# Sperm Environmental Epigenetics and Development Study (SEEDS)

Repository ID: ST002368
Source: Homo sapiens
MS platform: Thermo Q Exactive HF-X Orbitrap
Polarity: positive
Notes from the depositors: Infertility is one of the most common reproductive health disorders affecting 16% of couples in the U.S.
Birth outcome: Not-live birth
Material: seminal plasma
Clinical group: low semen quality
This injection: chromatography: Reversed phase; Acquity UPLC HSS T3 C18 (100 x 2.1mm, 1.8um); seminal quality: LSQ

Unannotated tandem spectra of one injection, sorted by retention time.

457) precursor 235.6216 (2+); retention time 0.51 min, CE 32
| m/z | rel. int. |
|---|---|
| 84.081 | 6 |
| 84.960 | 41 |
| 85.084 | 4 |
| 129.102 | 3 |
| 130.106 | 3 |
| 170.945 | 8 |
| 184.961 | 5 |
| 188.957 | 3 |
| 198.940 | 65 |
| 199.941 | 13 |
| 202.971 | 12 |
| 216.951 | 100 |
| 217.952 | 21 |
| 220.982 | 12 |

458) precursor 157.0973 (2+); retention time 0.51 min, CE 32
| m/z | rel. int. |
|---|---|
| 60.056 | 11 |
| 70.065 | 57 |
| 84.081 | 11 |
| 84.960 | 6 |
| 95.061 | 7 |
| 104.066 | 19 |
| 110.071 | 74 |
| 111.078 | 17 |
| 111.092 | 34 |
| 112.087 | 17 |
| 127.068 | 15 |
| 133.590 | 31 |
| 157.098 | 100 |
| 175.120 | 6 |

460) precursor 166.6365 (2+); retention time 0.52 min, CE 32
| m/z | rel. int. |
|---|---|
| 70.065 | 3 |
| 84.081 | 2 |
| 84.960 | 100 |
| 86.060 | 3 |
| 102.970 | 6 |
| 112.112 | 4 |
| 116.985 | 3 |
| 121.016 | 2 |
| 129.139 | 2 |
| 130.965 | 12 |
| 133.999 | 3 |
| 134.996 | 3 |
| 148.976 | 6 |
| 149.611 | 3 |

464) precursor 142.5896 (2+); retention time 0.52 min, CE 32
| m/z | rel. int. |
|---|---|
| 67.054 | 6 |
| 83.042 | 18 |
| 83.060 | 4 |
| 84.081 | 31 |
| 84.944 | 3 |
| 85.065 | 3 |
| 98.960 | 8 |
| 110.071 | 100 |
| 111.074 | 11 |
| 128.933 | 2 |
| 130.086 | 7 |
| 138.065 | 2 |
| 155.092 | 5 |
| 156.077 | 8 |

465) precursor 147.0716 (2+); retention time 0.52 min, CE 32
| m/z | rel. int. |
|---|---|
| 84.081 | 100 |
| 129.103 | 2 |
| 130.087 | 55 |

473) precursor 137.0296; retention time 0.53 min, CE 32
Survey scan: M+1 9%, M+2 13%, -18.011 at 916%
| m/z | rel. int. |
|---|---|
| 57.925 | 78 |
| 57.964 | 95 |
| 96.005 | 100 |
| 97.907 | 97 |
| 114.081 | 90 |

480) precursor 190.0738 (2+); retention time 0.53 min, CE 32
| m/z | rel. int. |
|---|---|
| 60.045 | 21 |
| 84.081 | 98 |
| 84.959 | 23 |
| 98.097 | 47 |
| 99.961 | 28 |
| 100.958 | 25 |
| 103.124 | 20 |
| 112.112 | 33 |
| 144.947 | 21 |
| 159.566 | 22 |
| 167.071 | 100 |
| 172.062 | 39 |
| 181.068 | 59 |
| 190.072 | 69 |

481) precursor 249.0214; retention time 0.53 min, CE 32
| m/z | rel. int. |
|---|---|
| 84.081 | 14 |
| 84.960 | 41 |
| 90.977 | 13 |
| 129.103 | 5 |
| 170.945 | 6 |
| 174.901 | 8 |
| 198.941 | 19 |
| 203.070 | 11 |
| 216.951 | 100 |
| 221.028 | 9 |
| 231.067 | 5 |
| 234.962 | 29 |
| 235.024 | 5 |
| 249.018 | 9 |

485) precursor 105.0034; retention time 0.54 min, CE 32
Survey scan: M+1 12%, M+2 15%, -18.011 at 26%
| m/z | rel. int. |
|---|---|
| 68.982 | 100 |
| 73.364 | 5 |
| 86.993 | 60 |
| 105.002 | 12 |

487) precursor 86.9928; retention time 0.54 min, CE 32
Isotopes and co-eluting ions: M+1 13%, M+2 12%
| m/z | rel. int. |
|---|---|
| 68.982 | 100 |
| 86.993 | 31 |

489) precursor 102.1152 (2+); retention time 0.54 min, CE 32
| m/z | rel. int. |
|---|---|
| 56.965 | 3 |
| 58.065 | 3 |
| 69.983 | 3 |
| 71.073 | 8 |
| 71.952 | 10 |
| 72.081 | 4 |
| 84.081 | 19 |
| 84.960 | 100 |
| 85.089 | 4 |
| 112.112 | 3 |

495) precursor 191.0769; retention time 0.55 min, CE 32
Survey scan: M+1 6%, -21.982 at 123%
| m/z | rel. int. |
|---|---|
| 122.924 | 2 |
| 191.077 | 100 |

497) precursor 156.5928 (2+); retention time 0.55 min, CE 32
| m/z | rel. int. |
|---|---|
| 83.060 | 2 |
| 95.061 | 6 |
| 110.071 | 100 |
| 111.076 | 6 |

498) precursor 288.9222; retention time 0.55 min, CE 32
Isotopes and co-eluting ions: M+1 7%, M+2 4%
| m/z | rel. int. |
|---|---|
| 90.977 | 100 |
| 106.951 | 5 |
| 220.935 | 53 |

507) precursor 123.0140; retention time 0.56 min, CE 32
| m/z | rel. int. |
|---|---|
| 50.895 | 42 |
| 84.081 | 100 |
| 86.993 | 66 |
| 99.135 | 46 |

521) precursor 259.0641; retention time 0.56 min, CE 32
| m/z | rel. int. |
|---|---|
| 122.925 | 94 |
| 191.077 | 100 |

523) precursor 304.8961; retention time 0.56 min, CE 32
| m/z | rel. int. |
|---|---|
| 62.982 | 19 |
| 104.008 | 27 |
| 106.951 | 34 |
| 122.925 | 23 |
| 144.003 | 13 |
| 191.077 | 75 |
| 201.060 | 13 |
| 202.093 | 15 |
| 237.070 | 77 |
| 259.998 | 14 |
| 270.082 | 15 |
| 271.064 | 14 |
| 287.109 | 41 |
| 288.093 | 100 |

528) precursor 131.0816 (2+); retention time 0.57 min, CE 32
| m/z | rel. int. |
|---|---|
| 64.563 | 15 |
| 78.560 | 41 |
| 84.081 | 78 |
| 84.927 | 9 |
| 84.960 | 20 |
| 85.084 | 100 |
| 86.943 | 12 |
| 91.052 | 18 |
| 101.563 | 31 |
| 102.937 | 14 |
| 129.102 | 20 |
| 139.086 | 6 |
| 147.113 | 7 |
| 185.092 | 10 |

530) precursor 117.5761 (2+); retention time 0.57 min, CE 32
| m/z | rel. int. |
|---|---|
| 60.045 | 47 |
| 70.029 | 3 |
| 72.081 | 7 |
| 84.081 | 100 |
| 84.960 | 17 |
| 85.085 | 4 |
| 100.112 | 14 |
| 126.364 | 2 |
| 130.086 | 28 |
| 147.114 | 3 |

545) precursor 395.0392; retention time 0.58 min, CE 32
| m/z | rel. int. |
|---|---|
| 106.951 | 8 |
| 122.925 | 100 |
| 174.939 | 4 |
| 190.912 | 12 |
| 191.077 | 81 |
| 214.949 | 3 |
| 242.926 | 2 |
| 258.898 | 5 |
| 259.064 | 4 |
| 268.064 | 2 |
| 302.962 | 3 |
| 327.045 | 4 |

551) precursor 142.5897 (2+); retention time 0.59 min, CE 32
| m/z | rel. int. |
|---|---|
| 67.993 | 2 |
| 84.081 | 4 |
| 94.611 | 3 |
| 95.917 | 3 |
| 110.071 | 11 |
| 124.938 | 100 |
| 124.958 | 5 |
| 266.807 | 2 |

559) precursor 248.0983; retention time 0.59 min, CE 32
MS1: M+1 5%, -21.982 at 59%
| m/z | rel. int. |
|---|---|
| 62.982 | 2 |
| 84.081 | 2 |
| 104.009 | 2 |
| 112.896 | 27 |
| 120.003 | 4 |
| 129.103 | 2 |
| 164.930 | 2 |
| 180.904 | 75 |
| 191.077 | 2 |
| 204.108 | 2 |
| 248.099 | 100 |

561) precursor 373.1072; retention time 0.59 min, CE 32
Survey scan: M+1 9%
| m/z | rel. int. |
|---|---|
| 186.912 | 5 |
| 191.077 | 3 |
| 244.872 | 2 |
| 246.869 | 2 |
| 287.110 | 3 |
| 288.093 | 8 |
| 305.058 | 3 |
| 305.120 | 100 |

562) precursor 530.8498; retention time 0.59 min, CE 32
| m/z | rel. int. |
|---|---|
| 112.896 | 24 |
| 122.924 | 56 |
| 164.931 | 17 |
| 180.904 | 15 |
| 191.077 | 95 |
| 200.041 | 100 |
| 238.969 | 19 |
| 242.925 | 18 |
| 258.900 | 22 |
| 305.120 | 23 |
| 325.997 | 36 |
| 327.056 | 26 |
| 393.988 | 15 |
| 395.007 | 19 |

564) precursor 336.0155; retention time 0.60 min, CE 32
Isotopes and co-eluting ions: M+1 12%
| m/z | rel. int. |
|---|---|
| 150.014 | 6 |
| 180.904 | 12 |
| 199.996 | 2 |
| 200.007 | 2 |
| 200.041 | 100 |
| 202.886 | 2 |
| 216.014 | 6 |
| 278.108 | 5 |

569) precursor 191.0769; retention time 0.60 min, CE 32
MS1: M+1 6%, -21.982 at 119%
| m/z | rel. int. |
|---|---|
| 69.082 | 2 |
| 110.970 | 1 |
| 122.924 | 4 |
| 173.030 | 3 |
| 191.076 | 100 |

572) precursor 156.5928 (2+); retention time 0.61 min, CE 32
| m/z | rel. int. |
|---|---|
| 83.061 | 2 |
| 95.061 | 5 |
| 110.072 | 100 |
| 111.075 | 6 |

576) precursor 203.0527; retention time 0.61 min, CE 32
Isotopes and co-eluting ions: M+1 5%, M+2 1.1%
| m/z | rel. int. |
|---|---|
| 84.080 | 1 |
| 112.112 | 8 |
| 129.139 | 12 |
| 203.053 | 100 |

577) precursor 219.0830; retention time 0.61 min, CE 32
| m/z | rel. int. |
|---|---|
| 62.982 | 4 |
| 73.966 | 1 |
| 82.945 | 3 |
| 84.081 | 3 |
| 85.084 | 4 |
| 86.993 | 3 |
| 133.882 | 1 |
| 159.051 | 46 |
| 159.081 | 2 |
| 177.061 | 22 |
| 202.056 | 4 |
| 202.126 | 2 |
| 219.083 | 100 |

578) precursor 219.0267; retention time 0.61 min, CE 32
| m/z | rel. int. |
|---|---|
| 62.982 | 10 |
| 82.945 | 5 |
| 84.080 | 9 |
| 85.084 | 8 |
| 86.993 | 7 |
| 159.051 | 100 |
| 159.081 | 3 |
| 177.061 | 51 |
| 202.056 | 8 |
| 202.127 | 4 |

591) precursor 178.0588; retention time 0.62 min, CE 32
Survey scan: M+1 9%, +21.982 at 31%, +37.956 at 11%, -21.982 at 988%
| m/z | rel. int. |
|---|---|
| 66.391 | 21 |
| 178.059 | 100 |

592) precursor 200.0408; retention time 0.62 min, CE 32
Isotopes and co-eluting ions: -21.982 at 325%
| m/z | rel. int. |
|---|---|
| 65.833 | 29 |
| 200.042 | 100 |

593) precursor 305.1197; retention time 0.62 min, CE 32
| m/z | rel. int. |
|---|---|
| 104.107 | 100 |

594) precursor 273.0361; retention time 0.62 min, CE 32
| m/z | rel. int. |
|---|---|
| 70.065 | 82 |
| 84.081 | 100 |
| 110.072 | 46 |
| 116.071 | 42 |
| 128.071 | 60 |
| 130.087 | 65 |
| 158.056 | 54 |
| 210.114 | 43 |

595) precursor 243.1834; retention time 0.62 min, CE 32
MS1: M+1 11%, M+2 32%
| m/z | rel. int. |
|---|---|
| 104.107 | 100 |

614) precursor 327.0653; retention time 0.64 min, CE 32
| m/z | rel. int. |
|---|---|
| 84.044 | 58 |
| 84.081 | 57 |
| 98.985 | 85 |
| 110.072 | 100 |
| 129.103 | 71 |
| 156.076 | 38 |
| 234.785 | 30 |
| 262.980 | 76 |
| 291.741 | 31 |
| 308.986 | 73 |

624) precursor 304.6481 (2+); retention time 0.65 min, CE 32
| m/z | rel. int. |
|---|---|
| 56.050 | 13 |
| 74.060 | 63 |
| 84.045 | 24 |
| 84.081 | 22 |
| 129.102 | 100 |
| 140.071 | 18 |
| 168.065 | 11 |
| 185.093 | 11 |
| 203.103 | 41 |
| 216.135 | 28 |
| 231.098 | 14 |
| 295.642 | 13 |
| 304.648 | 15 |
| 378.199 | 39 |

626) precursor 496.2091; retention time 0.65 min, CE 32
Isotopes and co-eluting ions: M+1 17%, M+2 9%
| m/z | rel. int. |
|---|---|
| 104.107 | 100 |
| 125.000 | 9 |
| 184.075 | 9 |
| 216.146 | 4 |
| 227.882 | 4 |
| 239.110 | 6 |
| 258.110 | 96 |
| 302.822 | 4 |
| 316.002 | 4 |
| 457.724 | 4 |

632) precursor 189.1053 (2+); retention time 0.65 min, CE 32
| m/z | rel. int. |
|---|---|
| 56.050 | 42 |
| 60.045 | 21 |
| 74.060 | 73 |
| 76.076 | 100 |
| 84.044 | 79 |
| 84.081 | 60 |
| 109.029 | 18 |
| 129.103 | 63 |
| 130.051 | 98 |
| 130.086 | 62 |
| 147.113 | 23 |
| 170.915 | 23 |
| 172.057 | 24 |
| 258.145 | 37 |

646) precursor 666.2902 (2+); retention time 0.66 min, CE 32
| m/z | rel. int. |
|---|---|
| 93.045 | 3 |
| 110.071 | 70 |
| 129.102 | 7 |
| 152.082 | 4 |
| 167.093 | 4 |
| 195.088 | 8 |
| 225.098 | 11 |
| 266.161 | 3 |
| 276.155 | 6 |
| 592.765 | 8 |
| 593.261 | 4 |
| 657.286 | 12 |
| 657.789 | 7 |
| 666.290 | 100 |

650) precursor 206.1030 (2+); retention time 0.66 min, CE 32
| m/z | rel. int. |
|---|---|
| 84.081 | 17 |
| 110.072 | 35 |
| 110.097 | 36 |
| 126.043 | 13 |
| 147.064 | 9 |
| 152.592 | 100 |
| 153.093 | 12 |
| 156.078 | 14 |
| 167.093 | 11 |
| 172.050 | 26 |
| 175.595 | 67 |
| 176.096 | 10 |
| 188.091 | 11 |
| 189.076 | 12 |

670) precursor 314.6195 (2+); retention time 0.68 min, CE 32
| m/z | rel. int. |
|---|---|
| 70.029 | 23 |
| 84.044 | 72 |
| 84.081 | 26 |
| 88.039 | 100 |
| 110.071 | 96 |
| 133.061 | 33 |
| 269.813 | 22 |
| 282.472 | 51 |
| 282.806 | 26 |
| 284.670 | 24 |
| 302.151 | 24 |
| 340.188 | 34 |
| 404.216 | 24 |
| 431.274 | 22 |

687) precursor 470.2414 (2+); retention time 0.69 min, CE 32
| m/z | rel. int. |
|---|---|
| 84.044 | 7 |
| 88.039 | 7 |
| 101.071 | 7 |
| 110.071 | 19 |
| 129.102 | 7 |
| 133.061 | 20 |
| 244.093 | 9 |
| 340.187 | 5 |
| 404.215 | 8 |
| 412.722 | 6 |
| 431.274 | 11 |
| 461.732 | 7 |
| 470.242 | 100 |
| 568.333 | 10 |

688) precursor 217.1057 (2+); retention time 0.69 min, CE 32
| m/z | rel. int. |
|---|---|
| 70.065 | 6 |
| 84.044 | 100 |
| 102.055 | 8 |
| 112.087 | 4 |
| 116.070 | 9 |
| 143.579 | 6 |
| 158.093 | 4 |
| 175.119 | 28 |
| 195.076 | 4 |
| 199.095 | 19 |
| 269.124 | 5 |
| 286.151 | 46 |
| 287.150 | 6 |
| 304.161 | 21 |

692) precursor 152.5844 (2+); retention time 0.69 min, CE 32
| m/z | rel. int. |
|---|---|
| 56.050 | 10 |
| 60.056 | 12 |
| 70.065 | 20 |
| 84.044 | 95 |
| 85.029 | 12 |
| 98.066 | 7 |
| 112.087 | 15 |
| 116.071 | 14 |
| 121.069 | 26 |
| 129.582 | 13 |
| 130.098 | 9 |
| 158.092 | 9 |
| 175.119 | 100 |
| 176.123 | 7 |

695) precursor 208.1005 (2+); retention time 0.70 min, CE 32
| m/z | rel. int. |
|---|---|
| 70.065 | 7 |
| 84.044 | 100 |
| 112.087 | 4 |
| 116.071 | 10 |
| 143.578 | 4 |
| 154.061 | 5 |
| 175.119 | 23 |
| 199.095 | 4 |
| 227.102 | 4 |
| 252.097 | 4 |
| 269.125 | 3 |
| 286.151 | 38 |
| 287.151 | 5 |
| 304.161 | 13 |

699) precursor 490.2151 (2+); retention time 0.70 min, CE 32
| m/z | rel. int. |
|---|---|
| 84.045 | 7 |
| 84.081 | 19 |
| 88.039 | 12 |
| 110.071 | 38 |
| 129.102 | 24 |
| 133.061 | 25 |
| 167.093 | 7 |
| 195.087 | 15 |
| 244.094 | 10 |
| 276.156 | 10 |
| 416.688 | 17 |
| 481.209 | 9 |
| 481.707 | 7 |
| 490.215 | 100 |

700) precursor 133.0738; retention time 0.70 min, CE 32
| m/z | rel. int. |
|---|---|
| 88.059 | 3 |
| 90.055 | 57 |
| 91.059 | 100 |
| 115.069 | 4 |

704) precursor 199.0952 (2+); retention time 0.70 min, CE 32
| m/z | rel. int. |
|---|---|
| 70.065 | 9 |
| 84.044 | 100 |
| 112.087 | 6 |
| 115.087 | 4 |
| 116.071 | 13 |
| 143.580 | 3 |
| 154.062 | 6 |
| 158.092 | 3 |
| 175.119 | 4 |
| 227.103 | 7 |
| 252.100 | 4 |
| 269.126 | 4 |
| 286.151 | 46 |
| 287.153 | 5 |

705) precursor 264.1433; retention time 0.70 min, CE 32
| m/z | rel. int. |
|---|---|
| 90.055 | 11 |
| 91.059 | 3 |
| 132.077 | 100 |
| 133.080 | 40 |
| 144.065 | 3 |
| 156.064 | 2 |
| 186.076 | 4 |
| 246.098 | 4 |

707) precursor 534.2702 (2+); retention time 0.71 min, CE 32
| m/z | rel. int. |
|---|---|
| 84.045 | 17 |
| 101.071 | 15 |
| 110.072 | 23 |
| 129.102 | 9 |
| 226.082 | 10 |
| 227.066 | 6 |
| 244.094 | 7 |
| 431.273 | 13 |
| 517.243 | 7 |
| 525.266 | 31 |
| 525.760 | 61 |
| 526.258 | 21 |
| 534.266 | 100 |
| 568.331 | 11 |

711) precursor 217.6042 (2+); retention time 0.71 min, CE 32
| m/z | rel. int. |
|---|---|
| 70.065 | 5 |
| 84.045 | 100 |
| 84.081 | 13 |
| 102.055 | 8 |
| 116.071 | 7 |
| 143.579 | 5 |
| 175.119 | 26 |
| 195.076 | 5 |
| 199.095 | 17 |
| 201.123 | 5 |
| 227.102 | 5 |
| 286.151 | 43 |
| 287.148 | 7 |
| 304.161 | 19 |

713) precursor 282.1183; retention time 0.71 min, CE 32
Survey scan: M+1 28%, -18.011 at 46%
| m/z | rel. int. |
|---|---|
| 74.060 | 25 |
| 85.029 | 31 |
| 97.028 | 23 |
| 98.060 | 19 |
| 102.055 | 34 |
| 120.066 | 95 |
| 127.039 | 27 |
| 144.066 | 50 |
| 156.065 | 38 |
| 186.076 | 84 |
| 195.004 | 22 |
| 246.097 | 71 |
| 264.107 | 100 |
| 282.118 | 22 |

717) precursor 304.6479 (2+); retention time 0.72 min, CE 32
| m/z | rel. int. |
|---|---|
| 70.065 | 23 |
| 74.060 | 100 |
| 84.045 | 33 |
| 119.082 | 80 |
| 129.102 | 55 |
| 175.119 | 70 |
| 186.087 | 24 |
| 187.072 | 26 |
| 195.077 | 30 |
| 203.103 | 24 |
| 227.065 | 28 |
| 230.114 | 100 |
| 287.136 | 24 |
| 378.198 | 19 |

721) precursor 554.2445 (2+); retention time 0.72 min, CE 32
| m/z | rel. int. |
|---|---|
| 84.045 | 24 |
| 84.081 | 30 |
| 101.071 | 21 |
| 110.072 | 58 |
| 129.102 | 33 |
| 167.093 | 11 |
| 195.087 | 21 |
| 226.082 | 13 |
| 276.156 | 17 |
| 472.205 | 20 |
| 545.240 | 49 |
| 545.734 | 100 |
| 546.232 | 38 |
| 554.245 | 75 |

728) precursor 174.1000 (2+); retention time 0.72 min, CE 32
| m/z | rel. int. |
|---|---|
| 82.065 | 5 |
| 84.045 | 21 |
| 84.081 | 47 |
| 85.071 | 9 |
| 105.584 | 20 |
| 110.060 | 8 |
| 119.581 | 100 |
| 120.083 | 12 |
| 129.102 | 6 |
| 130.050 | 6 |
| 142.584 | 27 |
| 165.587 | 9 |
| 167.119 | 6 |
| 195.113 | 7 |

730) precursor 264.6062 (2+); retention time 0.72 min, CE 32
| m/z | rel. int. |
|---|---|
| 84.045 | 16 |
| 88.040 | 28 |
| 110.072 | 22 |
| 132.078 | 100 |
| 156.078 | 23 |
| 186.077 | 15 |
| 189.574 | 10 |
| 198.578 | 11 |
| 217.077 | 12 |
| 226.082 | 44 |
| 226.584 | 8 |
| 246.100 | 12 |
| 249.099 | 10 |
| 267.108 | 14 |

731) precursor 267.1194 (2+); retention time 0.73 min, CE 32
| m/z | rel. int. |
|---|---|
| 84.044 | 53 |
| 84.081 | 27 |
| 87.055 | 27 |
| 110.072 | 76 |
| 156.077 | 54 |
| 175.120 | 45 |
| 176.080 | 24 |
| 220.083 | 25 |
| 221.103 | 55 |
| 228.596 | 25 |
| 232.083 | 21 |
| 249.100 | 100 |
| 250.093 | 27 |
| 290.145 | 36 |

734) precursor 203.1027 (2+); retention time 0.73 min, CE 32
| m/z | rel. int. |
|---|---|
| 60.045 | 4 |
| 70.065 | 4 |
| 84.045 | 15 |
| 96.045 | 7 |
| 98.060 | 9 |
| 112.112 | 7 |
| 126.055 | 57 |
| 127.039 | 3 |
| 129.139 | 13 |
| 130.050 | 3 |
| 138.055 | 100 |
| 144.066 | 45 |
| 168.066 | 20 |
| 186.076 | 15 |

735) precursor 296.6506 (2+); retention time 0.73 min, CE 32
| m/z | rel. int. |
|---|---|
| 60.045 | 8 |
| 73.047 | 3 |
| 84.044 | 3 |
| 84.081 | 3 |
| 105.066 | 5 |
| 129.103 | 4 |
| 130.087 | 3 |
| 147.113 | 5 |
| 265.021 | 11 |
| 267.000 | 3 |
| 281.051 | 38 |
| 283.031 | 11 |
| 299.062 | 100 |
| 377.203 | 3 |

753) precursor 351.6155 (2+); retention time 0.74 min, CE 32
| m/z | rel. int. |
|---|---|
| 126.055 | 14 |
| 133.028 | 6 |
| 140.002 | 6 |
| 172.044 | 7 |
| 181.050 | 14 |
| 181.542 | 6 |
| 184.045 | 18 |
| 190.547 | 13 |
| 193.050 | 31 |
| 200.023 | 9 |
| 223.061 | 7 |
| 232.066 | 32 |
| 241.071 | 100 |
| 241.573 | 16 |

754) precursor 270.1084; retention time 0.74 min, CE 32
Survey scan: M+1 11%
| m/z | rel. int. |
|---|---|
| 83.060 | 5 |
| 84.080 | 5 |
| 95.060 | 8 |
| 96.044 | 5 |
| 110.071 | 24 |
| 124.038 | 4 |
| 135.092 | 14 |
| 156.075 | 5 |
| 162.103 | 10 |
| 163.087 | 5 |
| 180.113 | 26 |
| 209.091 | 5 |
| 224.103 | 52 |
| 270.107 | 100 |

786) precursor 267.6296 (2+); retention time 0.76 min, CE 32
| m/z | rel. int. |
|---|---|
| 56.050 | 12 |
| 74.060 | 43 |
| 84.045 | 41 |
| 110.071 | 68 |
| 156.077 | 52 |
| 166.062 | 9 |
| 175.119 | 27 |
| 176.082 | 29 |
| 203.102 | 16 |
| 221.103 | 66 |
| 249.099 | 100 |
| 250.101 | 16 |
| 304.161 | 35 |
| 433.205 | 25 |

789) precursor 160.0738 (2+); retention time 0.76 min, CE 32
| m/z | rel. int. |
|---|---|
| 55.055 | 12 |
| 60.081 | 42 |
| 83.049 | 11 |
| 91.055 | 22 |
| 101.060 | 89 |
| 107.553 | 27 |
| 110.072 | 100 |
| 119.049 | 25 |
| 121.064 | 9 |
| 130.555 | 71 |
| 131.057 | 11 |
| 136.076 | 47 |
| 147.044 | 32 |
| 156.077 | 48 |

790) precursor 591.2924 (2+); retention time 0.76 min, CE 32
| m/z | rel. int. |
|---|---|
| 110.071 | 10 |
| 129.102 | 4 |
| 132.077 | 9 |
| 226.082 | 5 |
| 243.108 | 5 |
| 431.273 | 8 |
| 539.260 | 3 |
| 546.766 | 4 |
| 568.335 | 8 |
| 582.779 | 10 |
| 583.277 | 6 |
| 591.293 | 100 |
| 824.451 | 4 |
| 939.483 | 6 |

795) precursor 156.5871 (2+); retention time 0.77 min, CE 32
| m/z | rel. int. |
|---|---|
| 55.055 | 5 |
| 72.081 | 27 |
| 83.060 | 2 |
| 95.060 | 3 |
| 110.026 | 3 |
| 110.071 | 100 |
| 111.075 | 5 |
| 195.089 | 4 |
| 213.098 | 12 |

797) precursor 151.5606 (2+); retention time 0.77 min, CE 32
| m/z | rel. int. |
|---|---|
| 82.053 | 37 |
| 88.968 | 10 |
| 91.054 | 12 |
| 95.049 | 9 |
| 95.060 | 15 |
| 107.553 | 47 |
| 110.071 | 100 |
| 119.049 | 25 |
| 120.057 | 30 |
| 121.065 | 16 |
| 130.555 | 63 |
| 133.052 | 26 |
| 147.044 | 50 |
| 156.077 | 12 |

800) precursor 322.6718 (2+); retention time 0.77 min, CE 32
| m/z | rel. int. |
|---|---|
| 84.045 | 6 |
| 84.081 | 41 |
| 129.102 | 100 |
| 130.106 | 5 |
| 187.108 | 4 |
| 198.126 | 4 |
| 204.134 | 5 |
| 216.136 | 7 |
| 222.124 | 5 |
| 223.109 | 4 |
| 240.134 | 11 |
| 314.163 | 7 |
| 322.672 | 76 |
| 405.210 | 16 |

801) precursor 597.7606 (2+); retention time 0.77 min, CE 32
| m/z | rel. int. |
|---|---|
| 84.081 | 9 |
| 105.066 | 20 |
| 110.071 | 24 |
| 129.102 | 12 |
| 167.093 | 5 |
| 181.061 | 6 |
| 195.088 | 11 |
| 216.098 | 11 |
| 276.155 | 9 |
| 524.234 | 9 |
| 524.734 | 5 |
| 588.756 | 8 |
| 589.254 | 7 |
| 597.762 | 100 |

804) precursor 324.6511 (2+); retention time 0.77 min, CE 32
| m/z | rel. int. |
|---|---|
| 72.081 | 76 |
| 84.044 | 31 |
| 87.055 | 47 |
| 88.039 | 19 |
| 102.056 | 16 |
| 112.051 | 100 |
| 129.102 | 38 |
| 175.119 | 47 |
| 272.622 | 22 |
| 293.135 | 37 |
| 304.161 | 53 |
| 315.648 | 22 |
| 316.139 | 28 |
| 433.205 | 29 |

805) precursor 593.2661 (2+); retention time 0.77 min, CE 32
| m/z | rel. int. |
|---|---|
| 87.055 | 5 |
| 110.072 | 19 |
| 159.077 | 11 |
| 187.071 | 4 |
| 253.093 | 4 |
| 385.699 | 8 |
| 390.211 | 5 |
| 518.306 | 5 |
| 529.220 | 7 |
| 535.752 | 6 |
| 584.270 | 9 |
| 584.759 | 9 |
| 593.268 | 100 |
| 633.334 | 5 |

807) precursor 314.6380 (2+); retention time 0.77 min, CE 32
| m/z | rel. int. |
|---|---|
| 84.044 | 23 |
| 84.081 | 25 |
| 88.039 | 34 |
| 110.071 | 42 |
| 129.102 | 100 |
| 133.062 | 17 |
| 221.104 | 11 |
| 222.124 | 11 |
| 240.136 | 37 |
| 249.098 | 8 |
| 270.139 | 9 |
| 276.114 | 8 |
| 282.802 | 14 |
| 284.669 | 8 |

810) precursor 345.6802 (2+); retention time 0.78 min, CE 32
| m/z | rel. int. |
|---|---|
| 70.065 | 12 |
| 74.060 | 13 |
| 84.045 | 9 |
| 102.055 | 4 |
| 112.087 | 7 |
| 115.087 | 4 |
| 166.114 | 16 |
| 175.119 | 13 |
| 203.103 | 7 |
| 230.635 | 15 |
| 323.667 | 7 |
| 337.171 | 4 |
| 345.680 | 100 |
| 443.235 | 5 |

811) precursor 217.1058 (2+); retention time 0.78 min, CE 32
| m/z | rel. int. |
|---|---|
| 70.065 | 5 |
| 72.081 | 15 |
| 84.045 | 100 |
| 84.081 | 7 |
| 102.055 | 9 |
| 106.050 | 15 |
| 116.071 | 8 |
| 129.102 | 5 |
| 130.051 | 6 |
| 175.119 | 27 |
| 199.098 | 17 |
| 286.151 | 38 |
| 287.149 | 5 |
| 304.161 | 18 |

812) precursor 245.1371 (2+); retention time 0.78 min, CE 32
| m/z | rel. int. |
|---|---|
| 55.054 | 9 |
| 70.065 | 7 |
| 72.081 | 100 |
| 84.044 | 10 |
| 84.081 | 21 |
| 88.039 | 6 |
| 129.102 | 53 |
| 185.056 | 6 |
| 222.123 | 6 |
| 227.068 | 23 |
| 239.151 | 17 |
| 240.135 | 18 |
| 372.191 | 13 |
| 373.176 | 17 |

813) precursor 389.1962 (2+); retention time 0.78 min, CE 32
| m/z | rel. int. |
|---|---|
| 60.045 | 6 |
| 70.065 | 8 |
| 84.044 | 8 |
| 102.055 | 4 |
| 110.072 | 6 |
| 112.087 | 6 |
| 116.071 | 11 |
| 143.082 | 6 |
| 161.092 | 5 |
| 166.113 | 9 |
| 175.120 | 11 |
| 204.134 | 6 |
| 230.636 | 6 |
| 389.196 | 100 |

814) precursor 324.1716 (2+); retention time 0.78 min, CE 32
| m/z | rel. int. |
|---|---|
| 72.081 | 36 |
| 84.045 | 11 |
| 87.055 | 21 |
| 112.051 | 100 |
| 129.103 | 25 |
| 175.120 | 16 |
| 201.124 | 11 |
| 272.623 | 12 |
| 293.134 | 21 |
| 304.161 | 22 |
| 315.647 | 14 |
| 316.136 | 12 |
| 419.228 | 9 |
| 433.204 | 18 |

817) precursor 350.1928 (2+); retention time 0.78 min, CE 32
| m/z | rel. int. |
|---|---|
| 84.045 | 52 |
| 84.081 | 31 |
| 101.071 | 14 |
| 110.072 | 19 |
| 126.056 | 14 |
| 129.102 | 76 |
| 130.050 | 30 |
| 138.055 | 26 |
| 147.077 | 38 |
| 168.066 | 12 |
| 186.125 | 16 |
| 204.086 | 17 |
| 240.136 | 12 |
| 350.196 | 100 |

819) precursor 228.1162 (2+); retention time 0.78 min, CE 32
| m/z | rel. int. |
|---|---|
| 56.050 | 25 |
| 74.060 | 90 |
| 84.045 | 45 |
| 84.081 | 54 |
| 95.060 | 38 |
| 110.072 | 100 |
| 136.087 | 84 |
| 156.076 | 48 |
| 164.083 | 55 |
| 173.984 | 39 |
| 182.092 | 27 |
| 188.603 | 36 |
| 206.122 | 32 |
| 310.188 | 27 |

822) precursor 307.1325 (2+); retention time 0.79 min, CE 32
| m/z | rel. int. |
|---|---|
| 84.081 | 79 |
| 88.040 | 29 |
| 110.072 | 52 |
| 129.102 | 66 |
| 132.958 | 18 |
| 134.045 | 41 |
| 136.087 | 51 |
| 164.083 | 24 |
| 216.978 | 36 |
| 221.103 | 33 |
| 227.624 | 39 |
| 276.626 | 21 |
| 285.137 | 100 |
| 285.638 | 24 |

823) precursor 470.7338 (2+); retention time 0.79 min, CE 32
| m/z | rel. int. |
|---|---|
| 84.044 | 14 |
| 84.081 | 9 |
| 88.040 | 13 |
| 101.071 | 10 |
| 110.072 | 37 |
| 129.102 | 15 |
| 133.061 | 29 |
| 195.089 | 9 |
| 244.092 | 15 |
| 249.102 | 11 |
| 431.274 | 17 |
| 462.223 | 8 |
| 470.738 | 100 |
| 568.335 | 16 |

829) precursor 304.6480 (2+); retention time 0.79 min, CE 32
| m/z | rel. int. |
|---|---|
| 70.065 | 23 |
| 74.060 | 68 |
| 84.044 | 35 |
| 84.081 | 23 |
| 129.102 | 100 |
| 140.070 | 16 |
| 175.119 | 47 |
| 203.103 | 48 |
| 216.134 | 29 |
| 231.097 | 16 |
| 287.136 | 18 |
| 295.642 | 18 |
| 304.650 | 17 |
| 378.198 | 39 |

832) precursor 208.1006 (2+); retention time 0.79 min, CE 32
| m/z | rel. int. |
|---|---|
| 70.065 | 6 |
| 84.045 | 100 |
| 102.055 | 5 |
| 110.072 | 4 |
| 112.087 | 4 |
| 116.071 | 11 |
| 143.579 | 4 |
| 154.061 | 4 |
| 175.119 | 20 |
| 227.101 | 4 |
| 267.108 | 4 |
| 286.151 | 33 |
| 287.149 | 4 |
| 304.161 | 11 |

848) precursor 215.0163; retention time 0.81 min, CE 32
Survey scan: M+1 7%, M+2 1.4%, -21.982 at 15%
| m/z | rel. int. |
|---|---|
| 197.006 | 3 |
| 215.016 | 100 |

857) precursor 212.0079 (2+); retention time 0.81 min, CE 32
| m/z | rel. int. |
|---|---|
| 85.028 | 14 |
| 121.005 | 15 |
| 122.012 | 29 |
| 125.071 | 14 |
| 130.010 | 8 |
| 131.018 | 16 |
| 140.986 | 14 |
| 144.008 | 18 |
| 153.066 | 8 |
| 158.005 | 20 |
| 166.003 | 13 |
| 167.010 | 11 |
| 180.000 | 8 |
| 195.077 | 100 |

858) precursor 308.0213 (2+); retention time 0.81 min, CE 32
| m/z | rel. int. |
|---|---|
| 85.029 | 11 |
| 121.005 | 11 |
| 122.013 | 25 |
| 131.018 | 12 |
| 144.008 | 19 |
| 158.006 | 28 |
| 166.002 | 17 |
| 167.010 | 23 |
| 180.000 | 14 |
| 189.007 | 20 |
| 193.998 | 16 |
| 203.003 | 53 |
| 212.008 | 100 |
| 226.541 | 11 |

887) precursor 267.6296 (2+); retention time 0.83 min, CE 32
| m/z | rel. int. |
|---|---|
| 56.050 | 12 |
| 74.060 | 46 |
| 84.044 | 39 |
| 110.071 | 62 |
| 156.077 | 54 |
| 175.119 | 27 |
| 176.082 | 30 |
| 203.102 | 17 |
| 221.103 | 67 |
| 231.095 | 9 |
| 249.098 | 100 |
| 250.100 | 12 |
| 304.161 | 38 |
| 433.203 | 29 |

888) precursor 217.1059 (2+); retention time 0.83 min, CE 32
| m/z | rel. int. |
|---|---|
| 70.065 | 7 |
| 84.044 | 100 |
| 102.055 | 9 |
| 106.050 | 5 |
| 116.071 | 8 |
| 143.580 | 4 |
| 158.093 | 4 |
| 175.119 | 29 |
| 199.096 | 18 |
| 227.105 | 4 |
| 269.126 | 4 |
| 286.151 | 42 |
| 287.153 | 6 |
| 304.161 | 20 |

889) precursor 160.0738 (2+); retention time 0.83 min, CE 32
| m/z | rel. int. |
|---|---|
| 60.081 | 21 |
| 82.053 | 9 |
| 91.054 | 16 |
| 96.045 | 11 |
| 101.060 | 42 |
| 107.552 | 22 |
| 110.071 | 100 |
| 119.049 | 22 |
| 130.555 | 74 |
| 131.056 | 11 |
| 136.076 | 47 |
| 147.044 | 32 |
| 151.561 | 13 |
| 156.077 | 49 |

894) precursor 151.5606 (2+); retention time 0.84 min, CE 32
| m/z | rel. int. |
|---|---|
| 72.937 | 22 |
| 74.953 | 23 |
| 82.053 | 35 |
| 88.968 | 39 |
| 104.963 | 53 |
| 107.552 | 49 |
| 110.071 | 100 |
| 118.943 | 22 |
| 119.049 | 27 |
| 120.057 | 28 |
| 130.555 | 63 |
| 132.958 | 22 |
| 133.052 | 23 |
| 147.044 | 54 |

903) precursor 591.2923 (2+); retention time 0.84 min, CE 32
| m/z | rel. int. |
|---|---|
| 84.044 | 5 |
| 87.055 | 5 |
| 110.072 | 12 |
| 129.102 | 5 |
| 132.077 | 10 |
| 226.083 | 6 |
| 243.109 | 5 |
| 431.273 | 8 |
| 568.333 | 7 |
| 582.781 | 12 |
| 583.278 | 5 |
| 591.294 | 100 |
| 824.450 | 4 |
| 939.486 | 4 |
